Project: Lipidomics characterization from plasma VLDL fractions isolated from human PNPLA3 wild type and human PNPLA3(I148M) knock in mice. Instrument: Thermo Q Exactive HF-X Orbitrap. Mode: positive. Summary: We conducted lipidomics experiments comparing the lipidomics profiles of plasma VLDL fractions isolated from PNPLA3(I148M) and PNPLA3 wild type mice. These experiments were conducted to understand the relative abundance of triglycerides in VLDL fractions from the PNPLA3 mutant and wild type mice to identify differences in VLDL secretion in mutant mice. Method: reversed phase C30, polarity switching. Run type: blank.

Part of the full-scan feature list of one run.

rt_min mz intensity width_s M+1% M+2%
18.84 646.5919 4.3e5 7 - -
18.84 642.6032 3.5e5 8 - -
18.84 237.1338 2.4e5 10 - -
18.85 770.6901 4.3e5 17 - -
18.85 680.6733 3.2e5 27 - -
18.85 670.6322 3.1e5 28 - -
18.85 672.5263 2.6e5 7 - -
18.85 319.2841 2.6e5 16 - -
18.85 761.7521 2.4e5 8 - -
18.85 305.0289 2.3e5 10 - -
18.86 761.6715 4.3e5 23 - -
18.86 261.1313 4.1e5 326 - -
18.86 616.6226 2.3e5 16 - -
18.88 272.1547 3.4e5 166 - -
18.88 354.3365 3.0e5 44 - -
18.88 713.7286 2.9e5 6 - -
18.88 678.6612 2.6e5 15 - -
18.88 707.6440 2.4e5 7 - -
18.89 583.5672 2.8e5 10 - -
18.89 309.2278 2.3e5 34 - -
18.89 339.1773 2.2e5 17 - -
18.89 691.6986 2.2e5 3 - -
18.91 336.3256 2.6e5 11 - -
18.91 542.4264 2.0e5 8 - -
18.92 685.6952 2.4e5 12 - -
18.92 269.1971 2.4e5 19 - -
18.94 757.6927 3.1e5 17 - -
18.94 830.8519 3.0e5 14 - -
18.95 290.2337 2.8e5 37 - -
18.95 229.1658 2.5e5 15 - -
18.95 280.0965 2.4e5 14 - -
18.95 388.2537 2.4e5 7 - -
18.97 481.4437 2.6e5 8 - -
18.97 567.4923 2.3e5 9 - -
18.97 230.2478 2.2e5 9 - -
18.97 338.2170 1.9e5 6 - -
18.98 258.1560 2.2e5 3 - -
18.98 425.3662 2.2e5 8 - -
19.00 791.6895 3.3e5 50 - -
19.00 271.2265 3.1e5 121 - -
19.00 507.4724 3.0e5 10 - -
19.00 213.0981 2.9e5 14 - -
19.00 265.0033 2.8e5 15 - -
19.00 694.6894 2.5e5 13 - -
19.00 771.6722 2.5e5 8 - -
19.00 469.3927 2.4e5 7 - -
19.00 239.0801 2.3e5 12 - -
19.01 333.1880 3.1e5 30 - -
19.01 205.0747 2.6e5 7 - -
19.01 227.1866 2.3e5 27 - -
19.01 329.1933 2.1e5 6 - -
19.02 691.6994 3.0e5 13 - -
19.02 512.3010 2.6e5 21 - -
19.02 625.6147 2.4e5 8 - -
19.02 860.7647 2.3e5 17 - -
19.02 755.6767 2.3e5 3 - -
19.02 279.1813 2.2e5 5 - -
19.02 659.6798 2.2e5 11 - -
19.02 248.1240 2.2e5 3 - -
19.04 243.1565 2.3e5 9 - -
19.05 761.2203 3.7e5 29 - -
19.05 235.1549 2.8e5 15 - -
19.05 345.1882 2.8e5 23 - -
19.05 769.6917 2.4e5 13 - -
19.05 841.8840 2.3e5 11 - -
19.05 309.1304 2.2e5 17 - -
19.07 730.6592 3.0e5 15 - -
19.07 261.0656 2.7e5 16 - -
19.08 659.6030 2.8e5 14 - -
19.10 679.6363 3.0e5 14 - -
19.10 268.1761 2.3e5 5 - -
19.10 212.1586 2.3e5 9 - -
19.11 664.6444 2.3e5 7 - -
19.13 337.2343 2.5e5 9 - -
19.13 265.1656 2.2e5 6 - -
19.13 647.6751 2.0e5 12 - -
19.13 248.1352 1.9e5 7 - -
19.14 241.1657 4.4e5 292 - -
19.14 243.1451 3.7e5 197 - -
19.14 576.5909 3.2e5 11 - -
19.14 707.4917 2.6e5 17 - -
19.15 243.1089 3.4e5 194 - -
19.15 510.4043 3.1e5 45 - -
19.15 690.6413 2.6e5 10 - -
19.15 508.4916 2.6e5 15 - -
19.15 739.7037 2.6e5 12 - -
19.15 327.1775 2.5e5 18 - -
19.15 521.4858 2.4e5 4 - -
19.15 269.1970 2.1e5 9 - -
19.15 309.2034 1.8e5 8 - -
19.17 625.6142 2.7e5 8 - -
19.17 313.1617 2.5e5 14 - -
19.17 325.1612 2.4e5 13 - -
19.17 329.1932 2.4e5 9 - -
19.18 231.1591 2.8e5 16 - -
19.18 617.5800 2.8e5 5 - -
19.18 1027.9138 2.6e5 4 - -
19.18 691.6115 2.4e5 6 - -
19.18 351.3295 2.3e5 23 - -
19.18 965.0360 2.1e5 7 - -
19.20 730.6594 3.3e5 7 - -
19.20 301.1618 3.1e5 30 - -
19.20 1018.8970 3.0e5 4 - -
19.20 481.4437 2.9e5 8 - -
19.20 226.1296 2.3e5 8 - -
19.21 213.0868 3.3e5 47 - -
19.21 282.1174 2.8e5 15 - -
19.21 325.1981 2.6e5 25 - -
19.21 1012.9302 2.3e5 4 - -
19.21 339.1773 2.1e5 7 - -
19.23 259.1400 3.3e5 23 - -
19.23 319.2842 2.5e5 10 - -
19.24 1017.8930 3.9e5 6 - -
19.24 226.9514 3.5e5 53 - -
19.24 231.0933 3.5e5 145 - -
19.24 249.1706 3.0e5 11 - -
19.24 265.2020 2.7e5 5 - -
19.24 202.1436 2.3e5 19 - -
19.26 228.2321 3.1e5 15 - -
19.26 751.6323 2.8e5 11 - -
19.26 339.0513 2.6e5 29 - -
19.27 517.2563 5.5e5 221 - -
19.27 788.7868 3.5e5 8 - -
19.27 224.8138 3.2e5 16 - -
19.27 761.2207 2.1e5 3 - -
19.28 660.6090 3.5e5 37 - -
19.28 755.6768 3.0e5 5 - -
19.28 955.9511 2.8e5 10 - -
19.28 948.9155 2.5e5 12 - -
19.28 567.4919 2.5e5 13 - -
19.28 265.0032 2.1e5 4 - -
19.28 232.1543 2.0e5 15 - -
19.30 725.6882 5.1e5 212 - -
19.30 639.6302 2.6e5 18 - -
19.30 211.1804 2.3e5 5 - -
19.30 231.1350 2.1e5 9 - -
19.30 715.7069 2.0e5 5 - -
19.31 632.5779 3.4e5 9 - -
19.31 744.6736 2.8e5 10 - -
19.31 681.5942 2.7e5 23 - -
19.31 309.2277 2.5e5 18 - -
19.31 1268.1396 2.4e5 3 - -
19.31 388.2539 2.3e5 10 - -
19.31 507.4722 2.3e5 10 - -
19.31 1028.9199 2.1e5 8 - -
19.31 406.2925 2.1e5 6 - -
19.33 730.6842 2.9e5 10 - -
19.33 595.5236 2.7e5 10 - -
19.33 542.4265 2.6e5 9 - -
19.33 295.1875 2.2e5 5 - -
19.34 659.6802 2.7e5 20 - -
19.34 266.1472 2.5e5 25 - -
19.36 583.5674 3.3e5 30 - -
19.37 213.0981 3.5e5 45 - -
19.37 659.6033 3.1e5 18 - -
19.37 455.3771 2.9e5 23 - -
19.37 248.1240 2.6e5 6 - -
19.37 662.6092 2.5e5 7 - -
19.37 453.3252 2.3e5 10 - -
19.39 540.5170 2.9e5 10 - -
19.39 319.2842 2.0e5 9 - -
19.40 223.1916 4.3e5 222 - -
19.40 269.1720 3.7e5 173 - -
19.40 739.6011 3.5e5 26 - -
19.40 670.6321 3.4e5 27 - -
19.40 680.6736 2.9e5 9 - -
19.40 567.4919 2.8e5 6 - -
19.40 518.5130 2.7e5 7 - -
19.40 475.4625 2.5e5 32 - -
19.40 814.8568 2.4e5 8 - -
19.40 279.1812 2.4e5 8 - -
19.40 268.1396 2.0e5 10 - -
19.41 253.1407 5.4e5 236 - -
19.41 275.1229 5.3e5 166 - -
19.41 510.4778 3.0e5 21 - -
19.41 325.1613 2.7e5 8 - -
19.41 203.1390 2.4e5 20 - -
19.41 707.6444 2.2e5 5 - -
19.43 684.2033 3.3e5 54 - -
19.43 688.5213 3.1e5 8 - -
19.43 726.6933 2.9e5 25 - -
19.43 204.1173 2.6e5 42 - -
19.43 212.1586 2.2e5 13 - -
19.43 323.1449 2.2e5 5 - -
19.43 340.3321 1.9e5 8 - -
19.44 253.2021 4.4e5 158 - -
19.44 645.6320 3.4e5 24 - -
19.44 739.7042 3.4e5 12 - -
19.44 625.6148 2.3e5 6 - -
19.44 205.0748 2.1e5 10 - -
19.46 235.1301 2.6e5 29 - -
19.47 213.1096 3.9e5 293 - -
19.47 211.1804 2.1e5 5 - -
19.49 769.6921 3.1e5 28 - -
19.50 350.2981 3.3e5 24 - -
19.50 226.0991 3.3e5 78 - -
19.50 406.2927 2.2e5 6 - -
19.52 481.4436 4.0e5 31 - -
19.52 333.1880 3.0e5 13 - -
19.53 254.1243 3.3e5 194 - -
